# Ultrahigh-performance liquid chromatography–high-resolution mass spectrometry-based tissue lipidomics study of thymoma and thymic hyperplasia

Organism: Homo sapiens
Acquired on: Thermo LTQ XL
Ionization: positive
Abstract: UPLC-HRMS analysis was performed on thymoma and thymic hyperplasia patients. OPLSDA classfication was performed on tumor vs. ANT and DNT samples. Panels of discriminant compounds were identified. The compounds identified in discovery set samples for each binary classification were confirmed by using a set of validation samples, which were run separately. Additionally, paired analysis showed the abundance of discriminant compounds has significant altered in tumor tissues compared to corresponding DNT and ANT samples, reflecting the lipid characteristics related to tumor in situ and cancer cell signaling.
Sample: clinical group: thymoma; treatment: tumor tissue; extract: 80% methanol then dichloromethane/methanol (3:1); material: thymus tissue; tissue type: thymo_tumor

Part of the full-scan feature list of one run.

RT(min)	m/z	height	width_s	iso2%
8.89	786.382	4.5e4	15	-
8.89	788.681	4.5e4	8	-
8.89	786.308	4.3e4	16	-
8.89	787.242	3.4e4	11	-
8.89	786.967	3.2e4	10	-
8.89	810.549	3.1e4	20	-
8.89	786.941	2.6e4	8	-
8.89	789.817	1.8e4	13	-
8.90	786.451	6.5e4	10	-
8.90	786.834	4.1e4	17	-
8.90	787.807	3.3e4	13	-
8.90	786.226	2.4e4	17	-
8.90	832.580	2.3e4	8	-
8.92	760.642	6.7e4	17	-
8.92	760.538	5.5e4	19	-
8.92	786.366	4.5e4	17	-
8.92	761.530	2.6e4	21	-
8.92	810.534	2.6e4	10	-
8.93	786.754	7.1e4	19	-
8.93	429.428	3.9e4	24	-
8.93	786.808	3.6e4	9	-
8.93	811.631	3.5e4	27	-
8.93	749.532	2.3e4	10	-
8.93	786.109	2.2e4	10	-
8.93	787.104	2.1e4	4	-
8.93	761.488	2.1e4	6	-
8.93	241.554	2.0e4	13	-
8.93	757.557	1.9e4	9	-
8.93	788.406	1.8e4	6	-
8.95	748.586	1.4e5	18	-
8.95	786.497	1.2e5	7	-
8.95	786.438	7.4e4	19	-
8.95	812.542	7.2e4	38	-
8.95	200.031	5.6e4	9	-
8.95	813.598	5.4e4	7	-
8.95	728.604	4.8e4	10	-
8.95	764.560	3.8e4	10	-
8.95	810.528	3.5e4	17	-
8.95	540.535	3.4e4	7	-
8.95	800.118	2.9e4	7	-
8.95	966.212	2.7e4	35	-
8.95	760.728	2.5e4	8	-
8.95	788.706	2.2e4	6	-
8.95	743.542	2.2e4	10	-
8.95	812.655	2.2e4	4	-
8.96	786.289	4.4e4	17	-
8.96	658.540	4.2e4	10	-
8.96	824.613	3.0e4	28	-
8.96	773.588	2.3e4	11	-
8.96	618.376	2.3e4	35	-
8.96	745.622	2.2e4	11	-
8.96	811.658	2.1e4	13	-
8.96	880.589	1.9e4	47	-
8.96	792.642	1.8e4	23	-
8.96	833.584	1.6e4	10	-
8.96	721.547	1.6e4	10	-
8.97	760.617	1.4e5	13	-
8.97	734.540	3.0e4	20	-
8.97	810.671	2.9e4	32	-
8.97	788.849	2.4e4	4	-
8.97	714.543	2.2e4	9	-
8.97	846.635	2.1e4	21	-
8.97	756.554	2.0e4	37	-
8.97	762.620	1.7e4	5	-
8.99	786.698	8.8e4	7	-
8.99	787.485	3.2e4	12	-
8.99	760.485	3.1e4	8	-
8.99	761.658	2.3e4	15	-
8.99	577.490	2.1e4	8	-
8.99	746.573	1.8e4	8	-
8.99	125.986	1.7e4	8	-
9.00	198.161	7.7e4	9	-
9.00	660.555	5.5e4	10	-
9.00	729.607	3.5e4	6	-
9.00	783.637	3.0e4	13	-
9.02	172.685	2.0e4	12	-
9.02	760.716	1.9e4	11	-
9.03	684.555	1.9e4	9	-
9.03	189.102	1.7e4	32	-
9.05	768.521	1.5e5	13	-
9.05	760.566	1.5e5	7	-
9.05	760.555	1.3e5	22	-
9.05	786.513	7.3e4	9	-
9.05	810.567	6.6e4	29	-
9.05	200.036	5.9e4	6	-
9.05	786.497	5.6e4	8	-
9.05	768.482	5.2e4	11	-
9.05	768.504	4.2e4	8	-
9.05	760.505	3.2e4	3	-
9.05	768.651	2.8e4	7	-
9.05	758.625	2.1e4	17	-
9.05	761.666	1.9e4	11	-
9.06	768.591	1.2e5	15	17
9.06	768.631	4.6e4	17	-
9.06	786.798	3.3e4	5	-
9.06	810.681	1.6e4	11	-
9.08	768.602	5.3e4	19	-
9.08	768.666	3.4e4	7	-
9.08	170.792	2.6e4	7	-
9.08	768.446	2.5e4	6	-
